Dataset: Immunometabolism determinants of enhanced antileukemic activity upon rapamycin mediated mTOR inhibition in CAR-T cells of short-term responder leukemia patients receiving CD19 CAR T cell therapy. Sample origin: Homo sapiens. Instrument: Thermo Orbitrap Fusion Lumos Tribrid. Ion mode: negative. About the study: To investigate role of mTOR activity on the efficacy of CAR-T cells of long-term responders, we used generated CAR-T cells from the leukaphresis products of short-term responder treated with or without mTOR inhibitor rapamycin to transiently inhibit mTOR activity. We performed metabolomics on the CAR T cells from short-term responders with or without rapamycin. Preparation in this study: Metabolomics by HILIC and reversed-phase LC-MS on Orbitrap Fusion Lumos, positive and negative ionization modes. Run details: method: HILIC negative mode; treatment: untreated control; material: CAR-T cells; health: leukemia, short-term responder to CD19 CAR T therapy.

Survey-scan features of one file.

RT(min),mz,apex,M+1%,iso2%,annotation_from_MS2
10.73,206.0220,6.7e5,-,-,
10.74,210.0384,6.9e5,7,-,
10.76,239.0707,1.8e6,7,4,C7H15N2O5S-
10.77,119.0171,8.9e5,4,3,
10.78,127.0013,1.5e6,-,-,
10.78,221.0307,6.4e5,4,16,
10.78,305.0231,2.3e6,9,-,
10.78,387.0262,1.3e6,11,-,
10.78,146.9659,6.6e5,-,-,
10.78,469.0293,6.1e5,15,-,
10.81,172.9579,9.1e5,-,-,
10.82,266.0815,1.6e6,8,4,C8H16N3O5S-
10.85,265.0780,2.1e6,-,-,
10.85,120.0384,1.3e6,-,-,
10.85,102.0276,1.1e6,4,-,
10.85,317.0864,1.0e6,5,-,
10.85,73.0295,7.8e5,-,-,
10.85,206.0220,7.0e5,-,-,
10.85,339.0684,6.0e5,-,-,
10.86,121.0444,6.1e7,4,1,
10.86,295.1044,2.6e6,4,-,
10.87,151.0706,9.1e7,0,1,
10.87,173.0527,6.7e6,-,-,
10.87,106.0776,4.7e6,-,-,
10.87,150.0677,4.2e6,-,-,
10.87,369.0945,4.0e6,-,-,
10.87,88.0671,3.8e6,-,-,
10.87,347.1127,3.4e6,-,-,
10.87,325.1308,2.6e6,-,-,
10.87,86.0514,1.1e6,-,-,
10.87,543.1552,6.6e5,-,-,
10.88,77.0546,5.6e6,-,-,
10.88,102.0277,9.5e5,5,-,
10.88,255.0558,1.6e6,2,2,
10.89,127.0013,8.8e5,-,-,
10.90,411.1515,7.9e5,10,-,
10.90,433.1334,6.4e5,-,-,
10.91,89.0244,1.2e6,-,-,C3H5O3-
10.91,322.0690,9.6e5,-,-,
10.92,79.9572,7.7e5,-,-,
10.93,117.0194,4.2e6,4,1,C4H5O4-
10.93,73.0295,9.9e5,4,-,
10.93,161.0456,7.3e5,8,-,C6H9O5-
10.95,106.0776,1.4e6,-,-,
10.95,389.1696,1.2e6,8,-,
10.95,79.9572,1.2e6,-,-,
10.95,195.0449,6.5e5,-,-,
10.96,237.0912,3.8e8,9,4,C8H18N2O4S [M-H]-
10.96,475.1901,7.9e6,17,8,
10.96,119.0350,1.3e6,-,-,
10.96,77.0547,7.8e5,-,-,
10.96,191.0198,7.0e5,-,-,Citric acid; C6H8O7 [M-H]-
10.97,145.0506,8.1e5,7,-,C6H9O4-
10.98,497.1720,7.6e6,18,7,
10.98,287.9942,2.8e6,12,-,
10.98,211.0758,1.1e6,8,-,
10.99,155.0017,6.4e5,-,-,
11.01,319.0945,4.5e6,11,5,
11.01,411.0568,1.1e6,14,18,
11.01,122.9758,6.0e5,-,-,C2H3O4S-
11.02,112.9856,3.3e6,3,-,C2F3O2-
11.02,322.0690,1.5e6,8,3,
11.02,401.0976,7.8e5,15,-,
11.03,127.0013,8.7e5,4,-,
11.04,250.0866,7.7e5,9,4,
11.05,223.0200,9.4e5,6,4,
11.08,305.0231,8.2e5,-,-,
11.09,182.9886,1.1e6,-,-,C3HF6O2-
11.15,146.9659,8.7e5,-,-,
11.15,155.0018,7.2e5,-,-,
11.18,127.0013,7.3e5,-,-,
11.33,155.0018,8.1e5,-,-,
11.33,212.0653,6.2e5,7,-,
11.44,193.0652,7.5e6,6,5,
11.44,275.0684,6.6e5,8,3,
11.61,245.0431,2.5e6,7,1,C6H14O8P-
11.61,172.0362,2.3e6,11,-,
11.61,345.0796,8.8e5,11,9,
11.61,367.0615,6.0e5,11,7,
11.68,208.9346,1.6e6,-,-,
11.68,210.9313,7.9e5,-,-,
11.68,286.9119,7.8e5,-,-,
11.77,155.0018,9.1e5,-,-,
11.80,196.9943,7.5e5,-,-,
11.83,242.0799,5.0e6,8,1,C7H17NO6P-
11.84,316.1166,5.3e6,11,2,C8H20NO6P [M+CH3COO]-
11.84,402.1647,6.0e5,13,-,
11.85,145.0618,1.2e7,6,1,C5H9N2O3-
11.85,127.0513,8.3e5,5,-,C5H7N2O2-
11.87,313.1131,1.1e6,11,-,
11.87,319.0271,8.0e5,10,11,
11.88,227.0650,1.2e6,7,-,
11.94,179.0561,1.0e7,7,1,C6H11O6-
11.94,239.0772,8.5e6,9,2,C8H15O8-
11.94,215.0327,3.1e6,7,35,
11.94,104.0354,2.5e6,4,-,C3H6NO3-
11.94,117.0194,1.1e6,-,-,C4H5O4-
11.94,174.0408,1.8e6,6,-,
12.01,131.0462,4.2e6,5,1,
12.01,213.0493,6.2e5,-,-,
12.03,214.0485,1.0e7,6,1,C5H13NO6P-
12.03,296.0517,7.1e5,6,-,
12.11,234.9758,6.3e5,-,-,
12.12,115.0037,6.0e5,4,-,C4H3O4-
12.15,232.9247,2.0e6,-,-,
12.17,172.9579,3.1e6,-,-,
12.19,117.0194,1.3e6,-,-,C4H5O4-
12.20,428.0588,1.3e6,-,-,
12.22,346.0557,1.8e7,10,2,
12.28,208.9346,1.6e6,-,-,
12.28,210.9314,7.2e5,-,-,
12.29,155.0018,1.0e6,-,-,
12.31,323.0286,9.0e6,10,2,
12.36,168.0279,7.5e5,4,-,
12.37,315.0811,2.4e6,10,-,
12.37,337.0632,9.8e5,-,-,
12.38,146.0459,5.1e7,6,1,C5H8NO4-
12.38,102.0561,4.1e6,-,-,
12.38,128.0354,4.0e6,5,-,C5H6NO3-
12.38,78.9591,1.7e6,-,-,
12.38,138.9708,1.0e6,-,-,
12.39,96.9697,7.4e6,-,-,
12.39,266.0047,1.5e6,5,-,
12.39,111.0089,1.1e6,-,-,C5H3O3-
12.39,347.0400,8.3e5,11,-,
12.40,244.0228,3.3e6,5,1,C5H11NO8P-
12.41,306.0766,4.3e6,9,4,
12.42,191.0199,1.9e7,7,1,Citric acid; C6H8O7 [M-H]-
12.42,195.0447,1.9e7,7,2,
12.43,78.9591,1.9e7,-,-,
12.43,119.0350,9.7e5,-,-,
12.43,229.0119,6.9e5,6,-,
12.44,73.0295,6.4e5,-,-,
12.45,96.9696,5.3e7,0,1,
12.45,194.9466,2.8e7,0,2,
12.45,176.9360,1.4e7,0,1,
12.45,292.9235,8.4e6,1,3,
12.45,390.9006,1.2e6,-,-,
12.45,196.8948,8.7e5,-,-,
12.48,414.8462,1.8e6,5,2,
12.48,512.8232,8.1e5,5,5,
12.49,78.9591,2.3e7,0,-,
12.55,96.9697,3.8e7,-,-,
12.55,334.8799,1.3e6,-,-,
12.55,412.8826,1.0e6,-,-,
12.58,73.0295,6.3e5,-,-,
12.59,314.9056,1.8e6,-,-,
12.60,78.9591,1.4e7,-,-,
12.60,132.0303,2.0e6,6,-,C4H7NO4 [M-H]-
12.61,119.0351,9.9e5,-,-,
12.62,78.9591,1.3e7,-,-,
12.62,168.9908,1.1e6,-,-,
12.63,254.9134,2.0e6,-,-,
12.63,322.0447,1.3e6,10,2,
12.63,198.9179,6.5e5,-,-,
12.63,236.9028,6.2e5,-,-,
12.64,141.0170,3.5e6,-,-,C4H6NaO4-
12.64,216.9285,1.6e6,-,-,
12.65,362.0509,2.3e6,10,2,
12.69,558.0648,1.4e6,18,4,C15H22N5O14P2-
12.71,96.9696,1.9e7,-,-,H2O4P-
12.72,78.9591,8.7e6,-,-,
12.72,174.9470,1.2e6,-,-,
12.72,154.9752,6.5e5,3,-,
12.76,606.0752,2.7e6,18,5,
12.76,333.0594,1.2e6,10,3,C9H18O11P-
12.79,78.9591,5.9e6,-,-,
12.81,173.1045,1.5e6,6,-,C6H13N4O2-
12.85,96.9607,8.2e6,-,-,
12.85,78.9591,4.2e6,-,-,
12.89,96.9606,3.0e7,0,5,
12.89,194.9278,5.7e6,0,9,
12.89,216.9095,7.1e5,-,-,
12.90,194.9370,1.7e6,-,-,
12.90,565.0483,1.6e6,16,6,Uridine diphosphate glucose; C15H24N2O17P2 [M-H]-
12.90,174.9375,6.1e5,-,-,
12.92,96.9669,1.6e6,-,-,
12.96,78.9591,3.6e6,-,-,
13.03,78.9591,3.7e6,-,-,
13.04,174.9470,1.0e6,-,-,
13.11,78.9591,3.1e6,-,-,
13.14,96.9697,6.1e6,-,-,
13.19,78.9591,3.1e6,-,-,
13.23,96.9696,5.8e6,-,-,
13.30,133.0143,2.9e6,-,-,Malic acid; C4H6O5 [M-H]-
13.37,96.9696,4.6e6,-,-,
13.37,78.9591,2.1e6,-,-,
13.45,78.9590,1.8e6,-,-,
13.46,89.0245,1.1e6,-,-,C3H5O3-
13.47,96.9697,3.3e6,-,-,
13.53,201.0255,2.1e6,-,-,
13.56,155.0018,7.1e5,-,-,
13.58,96.9696,3.1e6,-,-,
13.58,172.9579,8.0e5,-,-,
13.66,96.9696,2.7e6,-,-,
13.67,78.9591,1.2e6,-,-,
13.77,96.9696,2.5e6,-,-,
13.78,78.9592,1.0e6,-,-,
13.79,155.0018,6.7e5,-,-,
13.84,89.0245,1.2e6,-,-,C3H5O3-
13.85,96.9696,2.4e6,-,-,
13.91,96.9696,2.3e6,-,-,
13.94,155.0018,6.3e5,-,-,
14.01,89.0245,1.3e6,-,-,C3H5O3-
14.02,96.9697,2.0e6,-,-,
14.09,217.0030,2.9e6,-,-,
14.19,232.9755,2.6e6,-,-,
14.29,96.9697,1.7e6,-,-,
14.32,89.0245,1.2e6,-,-,C3H5O3-
14.38,112.9857,2.0e6,-,-,
14.43,89.0246,1.3e6,-,-,C3H5O3-
14.53,96.9696,1.5e6,-,-,
14.62,89.0245,1.3e6,-,-,C3H5O3-
14.67,141.0169,3.1e6,-,-,
14.71,89.0245,1.3e6,-,-,C3H5O3-
14.76,160.8421,9.2e5,-,-,
14.76,162.8392,8.8e5,-,-,
14.80,112.9856,2.4e6,-,-,C2F3O2-
14.87,119.0350,6.9e5,-,-,
14.87,155.0018,6.1e5,-,-,
14.90,96.9696,1.4e6,-,-,
14.90,89.0244,1.4e6,-,-,C3H5O3-
14.91,283.2642,6.6e5,-,-,
14.98,112.9856,2.5e6,-,-,C2F3O2-
15.01,75.0087,1.2e6,-,-,
15.05,98.0248,1.8e6,5,-,C4H4NO2-
15.05,75.0087,1.2e6,-,-,
15.13,75.0087,2.8e6,2,-,
15.13,117.0194,1.0e6,4,-,
15.13,72.9931,7.0e5,3,-,
15.13,133.0143,6.6e5,-,-,C4H5O5-
15.16,83.0251,2.3e6,-,-,C3H3N2O-
15.16,96.9697,1.6e6,-,-,
15.18,106.0411,2.3e6,-,-,C5H4N3-
15.23,83.0251,2.3e6,-,-,C3H3N2O-
15.24,191.0198,1.0e6,-,-,Citric acid; C6H8O7 [M-H]-
15.29,106.0411,7.9e6,6,1,C5H4N3-
15.29,83.0251,4.9e6,4,1,C3H3N2O-
15.29,109.0407,2.8e6,5,1,C5H5N2O-
15.29,91.0302,1.5e6,5,3,C5H3N2-
15.29,95.0251,9.4e5,4,-,
15.29,122.0360,8.9e5,5,5,C5H4N3O-
15.29,92.0254,8.8e5,5,24,
15.29,107.0251,7.8e5,5,2,C5H3N2O-
15.29,97.0407,7.5e5,4,-,
15.29,136.0516,6.9e5,6,-,C6H6N3O-
15.29,82.0299,6.9e5,5,27,C4H4NO-
15.29,148.0516,6.4e5,7,-,C7H6N3O-
15.29,134.0360,6.1e5,6,3,C6H4N3O-
15.34,78.9591,8.5e5,-,-,
